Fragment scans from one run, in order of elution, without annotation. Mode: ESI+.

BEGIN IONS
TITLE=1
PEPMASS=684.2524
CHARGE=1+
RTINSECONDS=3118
147.066 3
149.044 6
221.084 13
223.063 12
225.042 4
264.269 4
265.272 4
266.998 13
281.050 23
285.009 18
299.061 12
341.017 15
355.069 100
359.028 9
371.101 4
400.983 5
415.037 5
429.086 5
END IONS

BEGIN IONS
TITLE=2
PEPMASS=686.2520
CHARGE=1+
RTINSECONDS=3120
149.045 14
184.073 29
221.084 13
223.063 38
225.043 12
266.999 19
268.996 14
281.050 38
283.048 13
285.009 28
286.010 12
287.007 17
299.061 25
341.017 17
343.015 15
355.069 97
356.070 47
357.067 100
END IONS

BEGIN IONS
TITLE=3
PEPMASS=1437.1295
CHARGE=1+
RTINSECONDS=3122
705.142 4
705.770 59
706.706 8
719.758 4
732.688 100
733.682 9
746.711 9
888.729 2
915.124 7
915.781 87
916.712 11
END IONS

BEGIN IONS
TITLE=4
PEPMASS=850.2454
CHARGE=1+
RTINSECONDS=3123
266.928 5
280.962 17
296.994 5
298.871 4
341.002 12
355.024 80
371.074 27
429.081 26
445.084 34
503.092 26
519.146 12
577.025 22
593.276 5
650.594 4
651.573 37
748.588 6
813.915 7
815.095 100
END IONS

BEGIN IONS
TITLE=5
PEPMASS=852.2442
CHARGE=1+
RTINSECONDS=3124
281.076 13
355.106 46
356.087 19
357.046 32
371.102 14
373.095 10
429.169 11
431.178 13
445.170 15
446.163 8
447.221 14
504.164 9
505.204 18
521.237 9
579.231 11
653.676 58
816.529 22
817.255 100
END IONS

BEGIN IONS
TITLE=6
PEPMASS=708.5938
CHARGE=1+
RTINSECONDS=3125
125.000 3
184.073 100
185.077 36
186.077 26
187.081 3
END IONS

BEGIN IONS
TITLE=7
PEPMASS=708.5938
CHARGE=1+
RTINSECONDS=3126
184.057 100
185.010 33
186.015 16
689.669 5
690.689 2
END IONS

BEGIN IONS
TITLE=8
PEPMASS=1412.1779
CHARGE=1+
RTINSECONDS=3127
705.849 98
706.736 100
707.670 24
719.752 3
720.746 4
888.214 4
888.855 35
889.773 63
890.736 19
END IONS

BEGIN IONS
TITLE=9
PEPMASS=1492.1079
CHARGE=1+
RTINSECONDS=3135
732.590 60
733.605 89
734.609 44
746.636 10
747.615 14
748.637 7
758.595 55
759.628 100
760.616 67
772.748 8
773.648 14
774.628 9
915.651 3
916.719 6
917.738 4
942.704 5
943.651 6
1433.070 10
END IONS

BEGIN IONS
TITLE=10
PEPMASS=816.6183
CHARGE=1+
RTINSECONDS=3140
184.014 26
617.703 2
629.604 17
630.653 20
631.670 100
633.653 7
716.417 3
718.619 23
756.984 9
757.628 37
758.672 33
798.775 5
799.775 12
816.612 9
END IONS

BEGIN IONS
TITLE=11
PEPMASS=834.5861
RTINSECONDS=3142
183.992 100
184.963 24
185.967 6
207.928 4
627.571 5
649.613 22
736.624 3
747.570 9
END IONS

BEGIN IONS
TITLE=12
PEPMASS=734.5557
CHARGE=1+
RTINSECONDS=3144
184.012 100
184.964 30
185.981 11
END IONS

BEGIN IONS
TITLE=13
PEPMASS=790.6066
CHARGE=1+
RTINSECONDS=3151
183.997 79
506.386 2
524.349 8
577.596 14
591.618 20
603.614 9
604.661 18
605.606 100
649.557 29
691.556 3
692.559 27
730.499 6
731.721 6
732.627 96
772.773 2
END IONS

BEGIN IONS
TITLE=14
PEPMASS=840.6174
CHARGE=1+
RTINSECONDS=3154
629.627 3
653.623 12
654.662 17
655.602 100
781.558 2
782.620 21
822.644 3
END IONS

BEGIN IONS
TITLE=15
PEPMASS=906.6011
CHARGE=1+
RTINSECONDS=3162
308.148 7
429.151 10
478.522 13
526.507 23
527.436 8
590.426 10
602.466 9
609.633 4
629.750 9
649.284 6
650.466 28
651.428 9
819.193 6
846.647 100
847.666 26
848.636 6
888.962 12
889.878 8
END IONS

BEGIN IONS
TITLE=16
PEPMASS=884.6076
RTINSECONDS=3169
184.044 9
476.421 11
478.506 16
502.424 33
503.470 10
504.365 13
600.450 12
604.380 8
605.716 14
628.357 31
629.535 11
690.655 8
758.637 9
824.465 100
825.621 23
826.740 14
866.616 33
867.389 18
END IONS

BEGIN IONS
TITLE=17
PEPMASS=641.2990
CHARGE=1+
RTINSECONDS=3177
249.207 6
267.203 89
340.016 39
621.859 2
622.879 8
624.233 100
END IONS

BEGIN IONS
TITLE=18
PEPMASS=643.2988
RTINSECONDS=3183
249.299 2
267.236 42
268.203 11
269.196 17
339.912 8
341.067 9
341.989 17
569.573 2
623.974 4
626.154 100
627.097 3
END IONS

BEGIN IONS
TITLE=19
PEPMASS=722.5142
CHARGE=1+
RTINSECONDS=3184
184.010 47
184.998 10
185.990 2
266.269 2
359.262 32
362.263 5
364.263 100
597.569 5
598.532 5
704.553 15
END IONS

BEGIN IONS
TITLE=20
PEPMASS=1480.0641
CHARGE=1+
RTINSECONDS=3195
720.606 67
721.649 93
722.590 50
733.613 6
734.658 8
735.599 14
736.669 8
758.635 58
759.594 100
760.604 53
772.670 7
773.668 14
774.699 13
790.668 5
904.722 5
942.674 6
943.674 6
1421.130 11
END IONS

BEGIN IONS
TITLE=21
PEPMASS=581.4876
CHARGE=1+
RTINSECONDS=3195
130.987 5
185.076 5
197.072 4
199.148 6
201.195 8
261.136 5
265.238 5
267.220 17
279.236 100
283.150 9
285.298 5
339.326 5
489.482 8
507.519 6
525.243 8
545.500 5
563.513 31
564.575 7
END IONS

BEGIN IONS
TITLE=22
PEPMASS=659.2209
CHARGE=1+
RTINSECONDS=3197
163.060 9
164.060 2
165.057 2
237.079 100
238.080 77
239.076 59
240.077 23
311.098 4
312.098 5
313.095 5
314.096 4
END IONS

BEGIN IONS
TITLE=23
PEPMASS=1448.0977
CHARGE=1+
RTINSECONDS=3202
690.676 79
704.659 10
758.681 100
772.691 14
873.682 5
941.761 7
1389.123 5
END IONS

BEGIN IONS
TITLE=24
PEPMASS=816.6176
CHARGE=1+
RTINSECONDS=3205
183.986 15
603.649 4
605.637 52
617.707 5
629.651 9
630.683 13
631.662 100
675.705 5
718.562 19
756.791 3
757.594 22
758.644 12
798.734 6
799.662 3
END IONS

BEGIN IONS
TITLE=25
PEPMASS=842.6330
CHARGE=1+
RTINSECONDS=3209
184.015 53
629.722 4
655.672 11
656.723 17
657.678 100
782.574 2
783.595 8
784.685 29
824.821 5
END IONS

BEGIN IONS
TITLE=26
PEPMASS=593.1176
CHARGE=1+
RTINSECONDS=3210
147.065 11
149.045 25
163.060 20
221.084 12
237.079 13
281.051 6
297.046 5
299.061 3
326.965 5
344.976 5
371.064 8
400.984 100
415.036 4
416.979 11
418.994 26
431.031 4
489.055 6
505.049 5
END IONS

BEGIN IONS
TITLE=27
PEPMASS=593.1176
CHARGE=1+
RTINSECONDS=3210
400.993 36
415.021 4
418.939 2
489.041 100
505.063 10
END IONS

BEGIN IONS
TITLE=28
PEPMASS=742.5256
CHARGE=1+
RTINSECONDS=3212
95.085 3
119.085 2
125.000 2
146.982 6
184.073 100
185.077 2
203.179 3
204.183 2
313.273 10
314.277 13
315.279 7
537.486 3
559.469 3
599.503 2
600.506 3
601.509 25
END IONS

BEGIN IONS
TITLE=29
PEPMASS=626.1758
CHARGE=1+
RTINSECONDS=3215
147.065 12
149.045 35
163.060 22
167.055 3
221.084 12
237.079 13
239.094 4
266.999 3
281.051 8
285.009 5
297.045 5
299.060 5
326.965 6
344.975 6
371.065 5
400.984 100
416.979 13
418.994 27
END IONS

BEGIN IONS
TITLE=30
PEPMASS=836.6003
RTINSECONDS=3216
183.942 100
184.943 22
185.960 7
207.972 2
629.554 3
651.567 24
738.565 3
749.517 6
END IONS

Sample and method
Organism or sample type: Homo sapiens
Mass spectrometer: LTQ Orbitrap Velos
Time: 24 hours
Treatment: mock infection
Material: Calu-3 2B4 cells
Method: lipidomics, positive mode
Data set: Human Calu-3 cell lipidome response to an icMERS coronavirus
